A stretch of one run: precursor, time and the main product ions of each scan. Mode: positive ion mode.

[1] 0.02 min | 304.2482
[53.0027, 7] [55.0547, 15] [69.0699, 85] [83.0858, 3] [111.1174, 100] [199.1682, 12]

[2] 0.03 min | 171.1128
[55.0543, 11] [57.0574, 11] [69.0699, 2] [72.0447, 28] [83.0851, 4] [84.0810, 7] [89.0707, 10] [108.0805, 9] [112.0758, 4] [125.1078, 100] [126.0917, 3] [142.0866, 2] [154.0867, 8] [171.1136, 86]

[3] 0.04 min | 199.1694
[53.0027, 12] [55.0546, 17] [69.0700, 100] [74.0964, 3] [83.0858, 3] [111.1174, 67] [158.1549, 17]

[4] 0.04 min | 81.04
[53.9977, 38] [54.0343, 100] [61.9051, 2]

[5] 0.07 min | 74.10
[55.6621, 2] [57.0452, 44] [69.6435, 1] [74.0964, 100]

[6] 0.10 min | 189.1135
[62.9819, 5] [64.9274, 7] [66.0341, 47] [107.0603, 100] [114.1408, 4] [148.0867, 44] [154.1902, 4] [189.1126, 76]

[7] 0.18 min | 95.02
[53.9978, 100] [54.0343, 84] [68.0496, 8]

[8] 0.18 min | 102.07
[57.0451, 13] [60.0443, 3] [61.0398, 100] [74.0964, 4]

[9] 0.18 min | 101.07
[59.0606, 100] [60.0448, 40]

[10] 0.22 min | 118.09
[52.8996, 14] [55.9698, 13] [58.0655, 100] [59.0730, 36]

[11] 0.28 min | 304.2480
[53.0026, 3] [55.0544, 11] [69.0701, 69] [83.0858, 2] [111.1165, 100] [199.1687, 12]

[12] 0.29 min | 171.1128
[55.0546, 8] [57.0573, 6] [72.0447, 28] [83.0850, 2] [84.0809, 8] [89.0707, 9] [108.0804, 10] [112.0757, 3] [125.1077, 100] [126.0916, 2] [171.1134, 81]

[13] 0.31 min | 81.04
[53.9977, 42] [54.0343, 100] [56.0231, 2]

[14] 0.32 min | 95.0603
[53.9978, 100] [54.0343, 65] [68.0496, 6] [95.0601, 35]

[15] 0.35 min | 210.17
[59.0493, 100] [117.0903, 23] [128.9541, 6] [150.0653, 5] [152.0071, 6] [168.0761, 14] [169.0329, 6] [193.1424, 6]

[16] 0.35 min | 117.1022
[72.0445, 70] [74.0963, 100] [84.9995, 6] [100.0753, 58] [117.1025, 17]

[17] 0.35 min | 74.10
[51.6064, 1] [57.0451, 43] [57.0704, 2] [74.0963, 100]

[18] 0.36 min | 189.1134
[62.9818, 8] [64.9273, 5] [66.0340, 36] [69.0633, 4] [84.0517, 3] [96.0085, 3] [96.1139, 4] [107.0604, 100] [123.9648, 5] [148.0872, 49] [189.1126, 78]

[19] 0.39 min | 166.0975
[83.0606, 11] [103.0544, 2] [124.0865, 100] [125.0717, 4] [166.0972, 13]

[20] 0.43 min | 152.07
[65.0386, 26] [86.0361, 5] [110.0597, 100] [111.0441, 21] [152.0712, 77]

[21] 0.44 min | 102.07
[57.0450, 12] [58.0654, 3] [60.0443, 4] [61.0398, 100] [63.9025, 2] [74.0963, 3]

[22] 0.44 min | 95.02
[53.9978, 100] [54.0343, 85] [68.0496, 7]

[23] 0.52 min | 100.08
[55.0547, 100] [82.0652, 20] [83.0492, 19] [83.0858, 89]

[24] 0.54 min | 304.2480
[53.0027, 6] [55.0547, 11] [69.0700, 75] [111.1164, 100] [199.1682, 14]

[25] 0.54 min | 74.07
[54.1984, 2] [54.7640, 2] [57.0451, 100] [57.0700, 3] [63.2635, 2] [67.0117, 2] [74.0716, 32]

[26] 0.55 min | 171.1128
[55.0542, 7] [57.0573, 8] [72.0445, 21] [84.0809, 7] [89.0708, 12] [98.0960, 2] [108.0804, 9] [112.0757, 2] [125.1077, 100] [142.0865, 3] [171.1134, 78]

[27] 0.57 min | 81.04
[53.9978, 37] [54.0343, 100]

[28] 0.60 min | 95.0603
[53.9978, 100] [54.0343, 80] [67.0289, 3] [68.0496, 4] [95.0602, 35]

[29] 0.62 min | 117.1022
[58.0655, 5] [59.0493, 7] [66.9680, 6] [72.0444, 64] [74.0964, 100] [100.0755, 55] [117.1026, 33]

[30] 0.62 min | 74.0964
[51.6673, 1] [56.7909, 1] [57.0451, 36] [57.0700, 1] [74.0964, 100]

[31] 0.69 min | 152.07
[65.0386, 24] [69.0699, 5] [71.0309, 4] [110.0596, 100] [152.0711, 75]

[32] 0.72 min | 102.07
[51.0214, 2] [57.0450, 12] [58.0655, 4] [59.0605, 2] [60.0447, 4] [61.0398, 100] [74.0963, 4]

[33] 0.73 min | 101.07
[59.0606, 100] [60.0449, 45] [93.0452, 6] [94.9151, 5]

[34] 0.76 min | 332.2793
[88.0753, 3] [95.0600, 4] [98.9839, 13] [103.9554, 5] [111.1163, 7] [114.0656, 8] [121.9667, 70] [123.9646, 40] [144.9830, 38] [146.9804, 18] [151.0958, 6] [171.1135, 6] [193.1425, 6] [194.8880, 4] [199.1685, 52] [207.1595, 33] [210.8994, 100] [211.1091, 4] [212.0952, 57] [212.8978, 92] [214.8947, 16] [233.9142, 74] [234.0766, 28] [234.9187, 4] [235.9122, 65] [237.9113, 14] [244.1357, 12] [250.0516, 4] [287.2201, 5] [299.8324, 8] [301.8318, 16] [303.8260, 6] [322.8482, 15] [324.8492, 21] [326.8409, 13] [327.7563, 4]

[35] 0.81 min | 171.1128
[55.0542, 8] [57.0573, 8] [69.0699, 3] [72.0446, 23] [84.0809, 8] [89.0709, 11] [108.0804, 11] [112.0757, 3] [114.0911, 3] [125.1077, 100] [142.0865, 3] [171.1134, 81]

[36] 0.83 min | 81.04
[53.9978, 45] [54.0343, 100]

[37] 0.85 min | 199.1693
[53.0026, 13] [55.0547, 19] [57.0700, 3] [69.0699, 100] [71.0491, 2] [74.0963, 3] [111.1163, 81] [158.1548, 14] [194.9344, 2]

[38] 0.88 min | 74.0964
[57.0451, 34] [68.8266, 1] [70.3287, 1] [74.0963, 100]

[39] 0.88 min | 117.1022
[56.9369, 4] [72.0446, 66] [74.0965, 100] [100.0754, 38] [117.1026, 21]

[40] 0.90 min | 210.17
[57.0336, 3] [59.0494, 100] [70.9691, 3] [117.0904, 27] [128.9542, 3] [150.0670, 15] [152.0071, 6] [168.0761, 17] [169.0330, 3] [193.1450, 12]

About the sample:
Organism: Homo sapiens
Mass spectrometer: Q Exactive
This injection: material: urine; method: pHILIC, Q Exactive, positive mode MS/MS; extract: chloroform/methanol/water (1:3:1); clinical group: resistant hypertension patients; smoking: NonSmoker
Project: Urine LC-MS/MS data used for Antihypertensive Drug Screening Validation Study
